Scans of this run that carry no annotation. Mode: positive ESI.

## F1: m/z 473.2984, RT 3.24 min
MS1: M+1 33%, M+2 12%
mz_values: [59.0653, 70.0715, 77.0867, 83.0220, 104.0579, 111.0500, 112.0564, 129.8290, 136.0607, 173.1089, 177.0735, 183.1579, 184.1864, 211.1514, 217.1400, 234.0341, 245.1273, 256.9728, 263.1531, 278.9756, 312.9329, 423.3799]
intensity_values: [200, 200, 200, 200, 200, 200, 400, 200, 200, 200, 200, 599, 200, 999, 200, 200, 200, 599, 400, 200, 400, 400]

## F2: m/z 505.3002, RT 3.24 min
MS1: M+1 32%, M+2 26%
mz_values: [59.0599, 70.0656, 116.0334, 127.1068, 129.0455, 205.8409, 211.1493, 271.3272, 274.8503, 279.1564, 303.9514, 320.1514, 320.2646, 334.6656, 336.1868, 340.9501, 345.9768, 347.3532, 358.1911, 368.3292, 369.2927, 371.3102]
intensity_values: [999, 200, 200, 200, 200, 200, 400, 200, 400, 200, 200, 200, 200, 200, 200, 200, 200, 200, 400, 200, 200, 200]

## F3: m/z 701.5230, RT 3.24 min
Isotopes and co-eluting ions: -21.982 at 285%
mz_values: [97.8957, 181.1133, 184.0815, 239.8989, 246.0215, 248.1953, 288.9239, 299.1510, 318.9004, 385.0760, 385.6775, 408.9367, 417.9523, 430.7597, 435.7238, 458.0845, 464.3199, 548.0674, 581.1674, 623.7797, 682.6168, 701.5236]
intensity_values: [400, 200, 200, 200, 200, 200, 200, 200, 200, 200, 200, 200, 200, 200, 200, 200, 200, 200, 200, 200, 200, 999]

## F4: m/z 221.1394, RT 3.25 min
mz_values: [56.0409, 60.0654, 62.9842, 72.9245, 87.0326, 130.0677, 130.9813, 134.1527, 150.9863, 155.0997, 158.0894, 160.0943, 161.8166, 163.1925, 165.2022, 166.0523, 166.8083, 167.9902, 169.9834, 177.0754, 197.0469, 202.8635]
intensity_values: [500, 500, 999, 500, 500, 500, 500, 500, 500, 428, 428, 428, 428, 428, 428, 428, 428, 428, 428, 500, 500, 500]

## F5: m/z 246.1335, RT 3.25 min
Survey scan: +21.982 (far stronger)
mz_values: [47.0078, 57.0480, 79.0524, 81.0478, 95.9050, 97.0632, 98.0752, 98.9777, 103.0582, 107.0466, 110.0762, 111.0841, 131.0553, 136.0443, 145.0569, 160.1512, 160.8740, 200.1226, 222.9710, 228.1335, 243.7431, 246.1361]
intensity_values: [61, 61, 61, 61, 61, 61, 246, 999, 123, 61, 123, 61, 123, 61, 123, 53, 53, 61, 61, 123, 61, 123]

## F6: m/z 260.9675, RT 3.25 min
mz_values: [40.9560, 54.9875, 63.0623, 73.0854, 98.9763, 99.9827, 102.9755, 113.0300, 113.9702, 137.9871, 140.1449, 141.0130, 142.0412, 151.1228, 154.0496, 154.9370, 158.0276, 158.9228, 166.9626, 180.9923, 181.2325, 196.9424]
intensity_values: [89, 179, 89, 89, 999, 179, 89, 89, 89, 89, 89, 89, 89, 89, 89, 179, 179, 89, 89, 89, 89, 179]

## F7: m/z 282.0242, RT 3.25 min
mz_values: [54.9865, 58.0748, 72.0391, 98.9763, 113.9987, 117.0727, 124.0844, 136.0640, 137.0674, 148.0546, 152.0433, 153.8299, 163.9708, 193.2129, 195.9673, 196.9306, 198.9890, 219.9698, 226.1489, 240.9951, 259.0135, 270.9939]
intensity_values: [66, 66, 66, 999, 66, 66, 66, 266, 66, 66, 66, 66, 66, 66, 57, 57, 66, 133, 66, 493, 66, 66]

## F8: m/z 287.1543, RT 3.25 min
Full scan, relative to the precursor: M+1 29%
mz_values: [40.0091, 43.0416, 44.0431, 59.0718, 60.0621, 98.9777, 112.0579, 113.0584, 127.0719, 128.9529, 136.0672, 142.0211, 146.0742, 148.8989, 159.8418, 169.9742, 181.2344, 183.9481, 208.9475, 212.1450, 240.9973, 283.7445]
intensity_values: [500, 428, 428, 500, 999, 999, 500, 500, 999, 500, 500, 500, 500, 500, 500, 500, 428, 428, 500, 500, 500, 500]

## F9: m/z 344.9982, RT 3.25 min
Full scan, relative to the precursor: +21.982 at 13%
mz_values: [63.9358, 66.8874, 69.9445, 86.0325, 97.0452, 98.9777, 104.9933, 109.0656, 112.0564, 130.9362, 135.8346, 136.0689, 154.1665, 164.1562, 165.0704, 180.9809, 203.0397, 208.0547, 209.8851, 210.0887, 218.9558, 285.0789]
intensity_values: [200, 200, 200, 200, 200, 200, 999, 200, 200, 200, 200, 200, 200, 200, 200, 200, 200, 200, 200, 400, 599, 400]

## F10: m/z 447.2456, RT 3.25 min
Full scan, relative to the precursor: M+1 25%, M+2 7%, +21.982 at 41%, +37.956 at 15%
mz_values: [44.0505, 57.0692, 69.0669, 70.0515, 71.0856, 83.9569, 85.1068, 86.0990, 90.0622, 104.0536, 114.0948, 114.8963, 116.0789, 129.1429, 146.0641, 149.0310, 157.1349, 161.0969, 174.0624, 185.1356, 274.1867, 287.1518]
intensity_values: [68, 23, 23, 23, 45, 23, 45, 999, 23, 45, 23, 23, 45, 23, 45, 45, 45, 45, 45, 91, 45, 223]

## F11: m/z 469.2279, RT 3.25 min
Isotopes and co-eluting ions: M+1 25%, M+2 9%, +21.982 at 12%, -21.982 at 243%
mz_values: [86.0977, 89.9142, 94.9248, 105.9864, 153.1213, 183.0856, 192.7873, 212.0939, 281.1370, 287.0184, 287.1541, 309.1382, 327.1471, 336.1894, 352.1841, 380.1745, 398.1917, 401.3669, 407.1227, 439.2423, 451.2104, 469.2296]
intensity_values: [213, 71, 71, 71, 71, 71, 71, 71, 71, 71, 71, 71, 142, 71, 142, 71, 427, 71, 71, 71, 71, 999]

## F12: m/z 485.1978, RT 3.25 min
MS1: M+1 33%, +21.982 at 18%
mz_values: [51.0173, 54.9114, 137.0806, 191.1050, 212.2044, 235.9083, 263.0506, 342.1344, 344.8380, 349.0972, 368.1404, 382.9444, 398.1664, 424.8792, 432.9764, 441.1973, 444.3112, 466.1053, 467.1679, 469.2388, 469.3606, 474.8203]
intensity_values: [500, 500, 500, 500, 999, 500, 500, 500, 500, 500, 500, 500, 500, 500, 500, 500, 500, 500, 500, 999, 500, 500]

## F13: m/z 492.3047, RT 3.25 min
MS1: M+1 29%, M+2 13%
mz_values: [69.0727, 80.9163, 86.0990, 157.1367, 161.0969, 161.8434, 174.0606, 185.1394, 201.9358, 212.8395, 245.0547, 256.9841, 259.1583, 263.1508, 274.1913, 287.1684, 289.9496, 311.6837, 329.1073, 358.1911, 370.7958, 372.3020]
intensity_values: [124, 124, 999, 248, 372, 124, 124, 372, 124, 124, 124, 248, 248, 124, 248, 372, 124, 124, 124, 372, 124, 124]

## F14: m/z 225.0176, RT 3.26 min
mz_values: [49.0393, 70.0679, 71.9532, 72.0820, 77.0237, 83.0028, 83.9813, 85.0899, 90.0648, 96.0853, 98.9762, 101.0154, 101.9526, 105.0379, 106.9681, 109.0772, 111.0070, 124.0280, 126.9704, 137.0657, 192.9980, 207.1595]
intensity_values: [123, 245, 245, 245, 123, 999, 123, 123, 123, 368, 123, 614, 614, 123, 123, 123, 739, 614, 123, 123, 245, 245]

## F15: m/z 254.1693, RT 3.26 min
mz_values: [45.0306, 57.0384, 72.0486, 83.0040, 88.0819, 91.0571, 95.0535, 101.0083, 101.9483, 106.0876, 107.0538, 114.0752, 118.0662, 119.0501, 123.0439, 134.0648, 136.0786, 147.0439, 158.9865, 161.9864, 165.0630, 208.1011]
intensity_values: [14, 14, 28, 28, 14, 78, 28, 14, 14, 28, 14, 14, 28, 132, 71, 28, 999, 57, 28, 28, 57, 28]

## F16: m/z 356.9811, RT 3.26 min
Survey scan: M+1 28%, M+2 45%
mz_values: [98.9748, 99.9237, 106.0485, 125.0788, 146.1540, 154.9124, 192.9999, 213.7548, 213.9521, 214.9626, 215.1955, 216.0726, 218.0894, 232.9473, 240.9229, 256.9704, 257.9829, 266.7582, 274.9363, 289.9925, 296.9623, 326.7835]
intensity_values: [599, 200, 200, 400, 200, 200, 200, 171, 200, 400, 171, 171, 171, 200, 200, 999, 200, 200, 200, 200, 599, 200]

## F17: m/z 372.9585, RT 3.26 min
mz_values: [59.9771, 84.0676, 93.1002, 97.9874, 111.0470, 121.1401, 123.0626, 136.0524, 137.0377, 145.0280, 167.9082, 190.9223, 196.9541, 214.9605, 217.2372, 222.9121, 229.9348, 235.1231, 254.9177, 256.9794, 265.0074, 312.9277]
intensity_values: [333, 333, 333, 666, 333, 333, 333, 333, 333, 333, 333, 333, 333, 999, 333, 333, 666, 333, 333, 666, 333, 666]

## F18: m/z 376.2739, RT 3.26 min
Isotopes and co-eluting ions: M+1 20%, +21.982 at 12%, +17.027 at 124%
mz_values: [46.0616, 70.0691, 85.0303, 86.0911, 98.9790, 119.0394, 125.8423, 136.0639, 138.1042, 183.1559, 208.2654, 211.1512, 237.9350, 256.9772, 257.9716, 263.1530, 298.3104, 300.1458, 302.1896, 329.2397, 358.2467, 372.9772]
intensity_values: [500, 500, 500, 500, 500, 999, 500, 999, 500, 500, 500, 500, 500, 999, 500, 999, 500, 500, 500, 500, 500, 500]

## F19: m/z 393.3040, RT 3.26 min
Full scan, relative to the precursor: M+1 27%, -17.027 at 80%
mz_values: [87.9632, 115.8397, 123.9497, 126.8628, 150.0362, 163.0237, 174.0271, 192.0386, 204.0421, 246.9436, 248.0601, 256.9794, 258.9726, 264.2324, 267.1646, 314.8200, 315.2590, 357.8904, 361.7665, 362.9597, 376.2713, 383.3265]
intensity_values: [91, 91, 91, 91, 182, 91, 91, 182, 182, 78, 91, 91, 91, 91, 91, 91, 91, 91, 91, 91, 999, 91]

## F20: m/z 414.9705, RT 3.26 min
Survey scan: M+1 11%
mz_values: [55.0615, 57.0713, 152.8709, 197.7853, 203.0596, 214.9708, 215.7959, 223.9835, 253.9537, 256.9749, 259.0857, 266.0930, 272.1216, 274.9736, 275.7572, 280.0915, 311.1800, 312.9377, 329.6836, 338.1582, 376.2632, 380.2839]
intensity_values: [50, 50, 59, 59, 59, 59, 59, 59, 59, 999, 59, 59, 59, 117, 59, 59, 59, 59, 59, 59, 59, 59]

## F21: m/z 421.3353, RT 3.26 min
mz_values: [71.0856, 104.9961, 151.9635, 155.0909, 192.0775, 256.9749, 257.9762, 258.1252, 259.9550, 260.9621, 262.9843, 267.7645, 269.2983, 273.8608, 273.9933, 276.0093, 338.9753, 343.0993, 376.2740, 388.8716, 402.2513, 421.3376]
intensity_values: [250, 250, 250, 250, 250, 749, 214, 214, 214, 214, 250, 214, 214, 214, 214, 214, 500, 250, 999, 250, 250, 500]

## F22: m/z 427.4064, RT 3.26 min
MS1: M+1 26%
mz_values: [46.0158, 65.9368, 71.0726, 72.0844, 84.0831, 100.0304, 103.9819, 126.0978, 143.1219, 144.1004, 161.1289, 166.0576, 169.1835, 191.1651, 199.1355, 252.9469, 293.1915, 314.9172, 367.3855, 376.2604, 410.3814, 427.4087]
intensity_values: [250, 250, 250, 250, 250, 250, 250, 250, 250, 250, 250, 250, 250, 250, 250, 250, 500, 500, 500, 500, 749, 999]

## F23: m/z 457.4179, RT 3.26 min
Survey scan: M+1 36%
mz_values: [73.0842, 81.0566, 109.0919, 116.0742, 144.0717, 158.0840, 256.9682, 257.9716, 279.1187, 281.3183, 305.1677, 306.0988, 306.3103, 318.8224, 380.3442, 398.3457, 399.1539, 410.8941, 413.9565, 416.0722, 421.3376, 457.4197]
intensity_values: [200, 200, 200, 200, 200, 200, 400, 400, 200, 200, 171, 171, 171, 171, 200, 200, 200, 200, 200, 200, 200, 999]

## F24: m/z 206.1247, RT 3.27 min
mz_values: [42.9024, 48.0153, 57.0320, 59.0610, 67.0231, 74.9546, 80.0375, 83.0002, 86.0168, 101.0069, 105.9574, 111.0055, 124.0264, 132.0707, 133.0805, 133.9655, 134.1022, 142.0361, 160.0621, 161.1236, 190.0882, 206.1211]
intensity_values: [43, 43, 43, 43, 43, 43, 85, 999, 85, 213, 128, 343, 270, 128, 85, 128, 128, 128, 85, 85, 85, 282]

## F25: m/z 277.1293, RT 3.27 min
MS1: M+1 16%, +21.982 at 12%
mz_values: [58.9973, 76.0414, 84.0470, 98.0153, 98.9776, 103.0610, 112.0281, 114.8872, 120.0828, 123.0345, 130.0580, 136.0672, 137.0986, 139.0323, 145.0907, 149.0274, 157.0450, 166.0956, 185.0417, 214.1166, 233.0717, 243.0501]
intensity_values: [64, 160, 462, 64, 322, 64, 32, 32, 999, 32, 32, 32, 32, 32, 64, 64, 128, 64, 96, 64, 64, 96]

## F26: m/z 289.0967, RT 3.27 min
mz_values: [46.0635, 60.0011, 76.0059, 85.0653, 88.0727, 96.0398, 96.9413, 98.9762, 109.9980, 113.0986, 116.8386, 119.0517, 120.0828, 121.9551, 132.0917, 133.0869, 136.0836, 137.1167, 141.1615, 146.9196, 148.1931, 270.9266]
intensity_values: [160, 160, 160, 160, 160, 160, 160, 160, 320, 160, 160, 320, 320, 160, 160, 160, 999, 160, 160, 160, 160, 320]

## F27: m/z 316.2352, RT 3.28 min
mz_values: [80.9491, 86.0989, 98.9804, 99.9827, 109.0993, 115.9471, 122.8631, 135.9803, 138.9958, 139.1367, 142.0730, 147.1104, 151.9999, 153.0621, 154.9422, 157.1383, 196.9462, 198.0265, 198.9630, 214.9585, 256.9704, 257.9784]
intensity_values: [333, 999, 666, 333, 333, 333, 333, 166, 166, 166, 166, 166, 166, 166, 166, 500, 500, 333, 333, 666, 500, 333]

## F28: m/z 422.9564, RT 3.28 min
mz_values: [59.0610, 60.0555, 80.0941, 80.9668, 101.8774, 104.1381, 115.1268, 172.1559, 180.9846, 182.9847, 185.0532, 187.0334, 190.9573, 193.0878, 196.9699, 254.9401, 268.7497, 296.9648, 308.8515, 315.1143, 330.0281, 337.3730]
intensity_values: [999, 999, 999, 999, 999, 999, 999, 999, 999, 500, 500, 500, 500, 500, 999, 999, 500, 999, 999, 999, 999, 999]

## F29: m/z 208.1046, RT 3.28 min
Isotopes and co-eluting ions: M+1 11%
mz_values: [43.9657, 58.0008, 59.0491, 81.0465, 84.9953, 90.0968, 91.0544, 95.0042, 98.9762, 106.0673, 106.9680, 112.9925, 119.0501, 122.0684, 123.0735, 126.0268, 126.9609, 134.0598, 136.0737, 178.1297, 192.1496, 193.1522]
intensity_values: [99, 99, 99, 99, 199, 99, 199, 99, 199, 99, 99, 99, 199, 99, 298, 99, 99, 99, 99, 199, 199, 999]

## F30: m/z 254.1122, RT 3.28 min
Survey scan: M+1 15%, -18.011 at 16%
mz_values: [45.0335, 75.0434, 88.0753, 91.0571, 95.0521, 107.0538, 118.0662, 119.0532, 121.0720, 123.0454, 136.0802, 147.0490, 162.1026, 165.0594, 182.0828, 208.1802]
intensity_values: [25, 17, 25, 141, 17, 17, 17, 132, 17, 119, 999, 34, 17, 68, 17, 25]

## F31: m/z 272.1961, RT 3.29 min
mz_values: [46.0635, 60.0806, 69.9197, 75.0288, 85.0303, 91.9929, 97.8706, 98.0611, 98.9804, 112.0563, 119.0486, 123.0470, 128.8922, 129.0917, 136.0786, 138.0414, 152.0813, 155.9496, 160.1421, 172.0268, 179.0010, 213.1285]
intensity_values: [208, 104, 104, 208, 999, 104, 104, 208, 104, 104, 104, 104, 104, 104, 833, 104, 208, 104, 104, 104, 104, 208]

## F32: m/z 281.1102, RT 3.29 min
mz_values: [47.9559, 48.9891, 70.0702, 73.0301, 82.0312, 85.0342, 86.0963, 98.9748, 100.0417, 111.0795, 114.9504, 116.9875, 130.0099, 134.0696, 136.0622, 139.0273, 149.0343, 150.0276, 151.0363, 152.0882, 164.0714, 198.9749]
intensity_values: [66, 66, 133, 66, 133, 133, 66, 199, 133, 66, 66, 66, 66, 66, 999, 66, 199, 133, 133, 66, 66, 133]

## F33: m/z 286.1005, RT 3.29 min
mz_values: [46.0683, 74.0896, 75.0471, 85.0277, 91.0759, 98.9720, 113.0971, 127.0765, 136.0671, 138.0695, 143.0394, 156.9762, 166.0558, 167.1405, 168.0283, 182.8972, 218.2035, 220.0842, 244.9511, 257.7595, 267.0061, 286.1022]
intensity_values: [250, 250, 250, 250, 250, 250, 250, 250, 999, 500, 250, 250, 250, 250, 250, 250, 250, 250, 250, 250, 250, 500]

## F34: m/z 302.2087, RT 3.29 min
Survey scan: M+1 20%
mz_values: [44.0449, 57.0702, 60.0849, 67.0530, 69.0026, 72.0844, 85.0316, 86.0989, 88.0766, 89.9781, 98.9762, 99.0839, 102.9754, 123.1202, 136.0671, 137.0624, 143.1252, 145.0551, 162.0829, 202.1154, 260.9666, 284.2345]
intensity_values: [130, 130, 130, 260, 130, 260, 260, 390, 130, 130, 260, 260, 130, 130, 130, 130, 130, 260, 519, 999, 390, 260]

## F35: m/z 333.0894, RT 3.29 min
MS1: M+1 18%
mz_values: [59.0674, 82.9810, 85.0303, 86.0989, 95.0891, 98.9874, 116.0697, 121.8588, 123.0859, 136.0556, 143.0008, 152.1350, 155.1346, 162.0829, 168.0447, 169.0500, 173.1346, 174.0289, 214.9626, 218.8434, 246.9921, 302.2066]
intensity_values: [250, 250, 250, 500, 250, 500, 250, 250, 250, 250, 250, 250, 250, 250, 250, 250, 250, 999, 500, 500, 500, 500]

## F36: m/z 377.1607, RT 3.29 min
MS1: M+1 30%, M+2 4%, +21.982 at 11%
mz_values: [43.0185, 57.0341, 58.0662, 59.0512, 69.0353, 71.0133, 81.0401, 97.9944, 99.0461, 105.0004, 117.0559, 156.0848, 163.9203, 169.9411, 192.0385, 198.0700, 200.0846, 219.2552, 226.0705, 243.0960, 256.9726, 359.1622]
intensity_values: [30, 30, 30, 30, 59, 59, 30, 30, 59, 30, 30, 30, 30, 30, 59, 89, 59, 59, 59, 999, 180, 89]

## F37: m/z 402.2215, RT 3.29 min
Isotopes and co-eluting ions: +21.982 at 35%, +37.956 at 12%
mz_values: [70.0655, 73.0289, 83.0886, 86.0989, 100.0867, 106.1107, 116.0727, 137.8665, 138.0530, 146.0673, 147.1376, 153.8577, 158.1423, 174.0623, 226.9589, 229.1555, 232.0686, 243.1004, 256.9726, 259.9505, 279.3276, 377.1605]
intensity_values: [162, 81, 81, 999, 81, 81, 768, 81, 81, 162, 81, 81, 81, 81, 81, 81, 81, 404, 162, 81, 81, 323]

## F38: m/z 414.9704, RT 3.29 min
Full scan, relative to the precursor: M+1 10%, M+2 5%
mz_values: [72.0844, 86.0989, 97.0700, 98.9860, 122.0730, 147.9844, 156.9850, 157.1400, 162.0740, 185.1316, 213.2598, 214.9729, 215.9445, 242.1722, 256.9726, 261.9960, 265.1194, 274.9805, 283.1385, 286.0523, 300.9546, 325.0632]
intensity_values: [54, 108, 54, 54, 54, 54, 54, 54, 54, 108, 54, 54, 54, 54, 999, 54, 108, 215, 162, 54, 54, 162]

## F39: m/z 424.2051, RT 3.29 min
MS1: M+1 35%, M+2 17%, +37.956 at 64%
mz_values: [86.0963, 96.9980, 98.1029, 98.9790, 141.9490, 157.0414, 190.9223, 195.8786, 205.1376, 214.0589, 218.0395, 241.0014, 244.0677, 248.2150, 256.9749, 261.3072, 282.1934, 296.9501, 305.0939, 320.0279, 327.1494, 424.2041]
intensity_values: [241, 121, 121, 121, 121, 121, 121, 121, 121, 241, 121, 121, 121, 121, 241, 121, 121, 121, 121, 241, 603, 999]

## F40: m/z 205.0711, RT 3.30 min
mz_values: [44.0496, 46.0673, 54.9614, 58.9973, 76.0279, 77.0410, 78.9598, 81.9854, 85.0135, 86.9918, 102.0420, 102.9711, 104.0550, 110.0614, 116.0227, 131.0664, 132.0610, 135.1098, 141.0229, 151.0311, 159.0591, 162.0579]
intensity_values: [96, 96, 96, 289, 96, 96, 192, 96, 632, 96, 289, 96, 192, 96, 96, 289, 192, 96, 96, 96, 999, 96]

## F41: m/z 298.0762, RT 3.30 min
mz_values: [54.9874, 56.9471, 61.0112, 66.8885, 71.9508, 72.0832, 75.0264, 75.9936, 90.9700, 97.0368, 98.9776, 112.9238, 119.0394, 125.0442, 131.0680, 136.0655, 154.9369, 159.0591, 166.0793, 196.9442, 214.9626, 256.9749]
intensity_values: [49, 25, 74, 25, 49, 25, 25, 25, 25, 25, 999, 25, 25, 25, 25, 298, 74, 49, 49, 74, 124, 575]

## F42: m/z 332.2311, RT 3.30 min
mz_values: [43.0194, 60.0795, 69.0727, 70.0714, 76.0010, 85.0303, 86.0989, 97.0672, 98.9762, 109.0772, 117.9822, 119.0900, 135.1196, 136.0671, 154.1263, 169.0811, 173.1438, 212.1285, 232.9215, 255.1735, 256.9749, 272.9103]
intensity_values: [108, 325, 108, 108, 108, 999, 542, 217, 542, 108, 108, 108, 108, 217, 434, 217, 325, 217, 217, 217, 325, 217]

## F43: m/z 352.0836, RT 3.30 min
mz_values: [59.0523, 95.0412, 137.8747, 147.0592, 173.1216, 190.0824, 204.0380, 205.0349, 210.0173, 212.1162, 230.0520, 236.0484, 279.1045, 289.1172, 291.1088, 307.0732, 309.9638, 315.7307, 322.7338, 334.0460, 347.1302, 349.1467]
intensity_values: [999, 999, 999, 999, 999, 999, 999, 999, 856, 856, 999, 999, 999, 999, 999, 999, 999, 999, 999, 999, 999, 999]

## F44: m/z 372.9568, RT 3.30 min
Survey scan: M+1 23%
mz_values: [49.0265, 60.0446, 80.9516, 94.9877, 98.9524, 123.0626, 127.0116, 130.9313, 136.0737, 142.0076, 150.9914, 154.9351, 196.9521, 214.9564, 250.9370, 255.7215, 256.9794, 269.9674, 270.8873, 271.9268, 276.7849, 277.8521]
intensity_values: [333, 333, 333, 333, 333, 666, 333, 333, 333, 333, 333, 666, 333, 999, 333, 333, 666, 333, 333, 333, 333, 333]

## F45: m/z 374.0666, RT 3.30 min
mz_values: [59.0566, 67.9247, 69.9620, 98.9790, 107.0538, 115.0167, 123.0470, 131.0342, 145.0805, 171.0090, 174.0345, 180.9335, 192.0308, 200.0448, 201.2492, 204.0400, 210.8899, 214.9605, 248.0623, 259.0856, 302.0430, 303.0795]
intensity_values: [200, 200, 200, 200, 200, 200, 200, 400, 200, 200, 400, 200, 400, 400, 200, 999, 200, 400, 400, 799, 400, 599]

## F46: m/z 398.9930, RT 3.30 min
mz_values: [42.0561, 51.9936, 102.0576, 102.9497, 111.0455, 112.0905, 119.9796, 129.0582, 135.0984, 179.0236, 180.9827, 182.1207, 204.0280, 214.9646, 223.9666, 228.1312, 241.0668, 247.1357, 256.9704, 257.3039, 339.3712, 340.9238]
intensity_values: [354, 177, 177, 177, 177, 177, 177, 177, 177, 177, 177, 177, 354, 177, 354, 177, 177, 177, 999, 177, 354, 354]

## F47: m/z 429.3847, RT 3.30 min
mz_values: [91.9066, 101.8816, 166.9625, 172.0582, 189.1419, 218.9182, 256.9749, 277.8100, 290.7827, 292.9051, 293.3214, 295.7332, 297.7571, 305.0866, 305.3100, 315.1666, 327.9557, 346.9601, 370.3166, 393.1622, 399.1426, 401.4173]
intensity_values: [500, 500, 500, 500, 500, 500, 999, 500, 428, 428, 500, 428, 500, 500, 500, 500, 500, 500, 500, 500, 500, 500]

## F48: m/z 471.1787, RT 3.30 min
mz_values: [43.9237, 72.0796, 86.0976, 230.8072, 237.7572, 264.0176, 313.0022, 325.2127, 332.8989, 333.9818, 334.6576, 338.0030, 338.2899, 341.0406, 417.5096, 430.7301, 444.5033, 449.4832, 452.9042, 455.4950, 459.4085, 471.1765]
intensity_values: [62, 62, 62, 62, 62, 62, 125, 62, 54, 54, 54, 54, 54, 62, 62, 62, 62, 62, 62, 62, 62, 999]

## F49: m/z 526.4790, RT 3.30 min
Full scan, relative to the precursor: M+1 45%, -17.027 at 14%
mz_values: [72.0927, 104.1094, 136.0688, 139.8438, 184.0813, 218.2699, 219.1407, 227.9593, 244.1380, 270.0875, 275.0644, 327.1926, 327.9913, 332.8091, 342.0691, 408.0019, 415.4875, 423.3766, 453.5414, 471.1674, 481.7383, 526.4867]
intensity_values: [333, 333, 333, 333, 333, 333, 333, 333, 333, 333, 333, 333, 333, 333, 333, 333, 333, 333, 333, 999, 666, 999]

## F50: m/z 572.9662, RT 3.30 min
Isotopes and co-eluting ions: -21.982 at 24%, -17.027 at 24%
mz_values: [47.0174, 59.0610, 87.8960, 161.2056, 177.8972, 178.0734, 180.9637, 227.1685, 235.1015, 235.7678, 238.8746, 242.9405, 256.9726, 259.7624, 265.1149, 266.2236, 267.8472, 408.9846, 414.9721, 470.9294, 483.0562, 528.8660]
intensity_values: [500, 999, 500, 500, 999, 500, 500, 500, 500, 500, 500, 500, 999, 500, 999, 500, 500, 999, 999, 999, 999, 999]

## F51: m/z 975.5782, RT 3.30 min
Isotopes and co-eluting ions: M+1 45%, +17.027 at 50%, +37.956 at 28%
mz_values: [62.9206, 129.0694, 157.0625, 180.9619, 217.9441, 281.1650, 301.7011, 305.6686, 481.5162, 487.7999, 550.1680, 583.8124, 637.8769, 649.5543, 683.7072, 704.0862, 847.9100, 853.7393, 866.5702, 873.5302, 894.8171, 914.2089]
intensity_values: [999, 999, 999, 999, 999, 999, 999, 999, 999, 999, 999, 999, 999, 999, 999, 999, 999, 999, 999, 999, 999, 999]

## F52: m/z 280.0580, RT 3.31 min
mz_values: [41.0397, 43.9135, 46.0683, 57.0735, 58.0769, 71.9580, 74.9303, 96.9953, 97.9958, 98.9763, 101.0578, 107.9792, 114.0933, 121.0334, 122.0374, 138.0284, 149.0292, 150.0329, 198.0583, 201.0560, 202.0576, 262.1874]
intensity_values: [82, 41, 41, 82, 82, 41, 41, 41, 82, 330, 41, 41, 41, 82, 41, 124, 999, 471, 82, 124, 216, 124]

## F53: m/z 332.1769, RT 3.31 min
mz_values: [60.0817, 69.0762, 83.0861, 85.0304, 86.0963, 93.0691, 97.0673, 98.9889, 103.0411, 107.0888, 111.0870, 135.1181, 137.0987, 144.1055, 145.0535, 150.0311, 153.1335, 154.1264, 158.0806, 169.0685, 173.1329, 229.1599]
intensity_values: [65, 26, 26, 999, 124, 26, 39, 26, 52, 26, 26, 26, 26, 52, 65, 26, 52, 52, 26, 26, 114, 39]

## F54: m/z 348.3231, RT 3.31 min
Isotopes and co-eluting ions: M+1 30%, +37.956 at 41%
mz_values: [98.9861, 119.0748, 121.1030, 123.9420, 126.9943, 127.9177, 129.0375, 133.9786, 134.9711, 136.0640, 137.1020, 138.8270, 139.9370, 141.0213, 145.9537, 207.8236, 213.2518, 214.9586, 218.9891, 270.9175, 282.2834, 312.3116]
intensity_values: [999, 250, 250, 250, 250, 250, 250, 250, 250, 250, 250, 250, 250, 250, 250, 500, 500, 500, 500, 500, 500, 500]

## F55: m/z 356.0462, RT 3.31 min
mz_values: [98.9819, 112.0579, 113.0031, 123.0689, 130.0677, 131.9416, 135.9410, 136.0640, 139.1252, 141.0748, 144.9706, 154.9317, 168.8766, 214.9648, 237.9157, 256.9773, 269.9076, 287.9048, 296.9601, 297.1223, 299.3042, 338.0421]
intensity_values: [127, 25, 25, 25, 51, 25, 25, 51, 25, 25, 25, 51, 25, 101, 51, 999, 51, 51, 76, 51, 51, 51]

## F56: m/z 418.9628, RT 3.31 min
mz_values: [57.0724, 71.0833, 147.0832, 149.0292, 150.0638, 151.0623, 166.0939, 167.0771, 169.1836, 175.0930, 179.7899, 192.7912, 194.9123, 195.2185, 196.9088, 199.9953, 205.8066, 209.1934, 256.9683, 260.9759, 290.0310, 340.2083]
intensity_values: [500, 749, 250, 999, 250, 500, 250, 250, 250, 250, 250, 250, 250, 250, 500, 250, 250, 250, 749, 500, 500, 500]

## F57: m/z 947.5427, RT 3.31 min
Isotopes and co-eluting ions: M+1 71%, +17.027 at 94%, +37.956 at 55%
mz_values: [105.1042, 156.0410, 156.1429, 160.8063, 161.1915, 163.0596, 169.2074, 169.9980, 170.8916, 173.1347, 178.1748, 180.9355, 182.0071, 183.9766, 194.9358, 306.0081, 332.3250, 401.9274, 403.8258, 404.8008, 621.5213, 886.3795]
intensity_values: [500, 250, 250, 250, 250, 250, 250, 250, 250, 250, 500, 250, 250, 250, 250, 500, 250, 250, 250, 250, 999, 500]

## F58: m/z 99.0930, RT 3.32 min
mz_values: [40.9596, 42.0379, 43.0194, 45.0495, 46.0473, 50.0195, 52.0129, 53.0396, 54.0350, 54.9875, 55.9294, 56.0503, 56.9652, 58.9919, 60.0414, 62.9496, 63.9189, 66.0190, 71.9544, 81.0491, 82.0695, 99.0966]
intensity_values: [35, 121, 40, 35, 35, 35, 35, 81, 81, 999, 35, 81, 250, 35, 35, 40, 35, 35, 583, 40, 121, 81]

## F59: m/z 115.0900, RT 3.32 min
mz_values: [40.9524, 42.0351, 43.0563, 44.0394, 45.0533, 46.0292, 47.9238, 49.9638, 51.8944, 52.9567, 54.0360, 55.0552, 55.9231, 56.0493, 56.9705, 57.9356, 61.0211, 63.8931, 70.0667, 70.9802, 71.9568, 72.0821]
intensity_values: [18, 42, 21, 21, 42, 21, 18, 18, 18, 18, 18, 187, 18, 21, 42, 18, 18, 21, 999, 21, 42, 42]

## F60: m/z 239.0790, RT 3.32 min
mz_values: [43.0581, 54.9854, 58.0651, 69.8904, 70.0679, 80.9492, 96.0798, 97.9903, 98.9791, 108.0143, 114.9581, 126.0537, 133.0676, 136.0099, 138.0250, 138.9612, 153.0796, 157.0257, 168.1178, 169.1324, 179.1009, 180.0972]
intensity_values: [25, 49, 25, 25, 49, 25, 25, 25, 999, 25, 25, 25, 25, 49, 25, 25, 25, 25, 25, 25, 25, 25]

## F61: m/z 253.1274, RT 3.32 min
mz_values: [43.0535, 73.0013, 74.9303, 80.9251, 82.0669, 82.9465, 89.0633, 92.9471, 95.0878, 98.9805, 106.0674, 121.0783, 122.9177, 123.1172, 134.1039, 134.8878, 136.0640, 139.1302, 147.1156, 156.8320, 167.7990, 167.9501]
intensity_values: [333, 333, 333, 333, 666, 333, 333, 333, 666, 999, 333, 333, 333, 333, 333, 333, 333, 666, 333, 333, 333, 333]

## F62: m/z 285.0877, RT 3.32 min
mz_values: [57.9795, 72.0546, 97.0438, 98.0598, 98.9791, 102.0094, 107.1150, 118.0342, 120.0136, 123.0517, 136.0672, 137.0691, 141.0698, 153.1596, 154.9265, 155.1015, 161.8863, 163.0489, 163.9438, 181.9692, 196.0519, 268.1051]
intensity_values: [200, 200, 200, 200, 200, 200, 200, 200, 200, 200, 400, 999, 200, 200, 200, 400, 200, 200, 200, 200, 400, 400]

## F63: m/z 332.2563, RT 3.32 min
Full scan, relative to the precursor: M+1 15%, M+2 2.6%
mz_values: [40.9992, 42.0105, 44.0319, 60.0817, 69.0692, 85.0291, 86.0976, 88.9785, 98.9861, 103.0425, 107.0888, 109.1008, 111.0604, 119.0625, 124.0452, 135.1197, 144.1106, 145.0552, 153.1283, 173.1366, 212.1143, 332.2558]
intensity_values: [29, 29, 29, 202, 88, 999, 117, 29, 58, 117, 29, 29, 29, 29, 58, 58, 58, 88, 88, 146, 58, 216]

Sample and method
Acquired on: ABI Sciex 6600 TripleTOF
Preparation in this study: Cells extracted with acetonitrile:methanol:water 2:2:1 with labeled internal standards, homogenized, sonicated, dried, reconstituted in 50% acetonitrile; HILIC (BEH Amide) UPLC with TripleTOF 6600 IDA, positive mode.
Run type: pooled QC
This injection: treatment: quality control; sample source: MCF-7 cell; material: Breast cancer cells
Data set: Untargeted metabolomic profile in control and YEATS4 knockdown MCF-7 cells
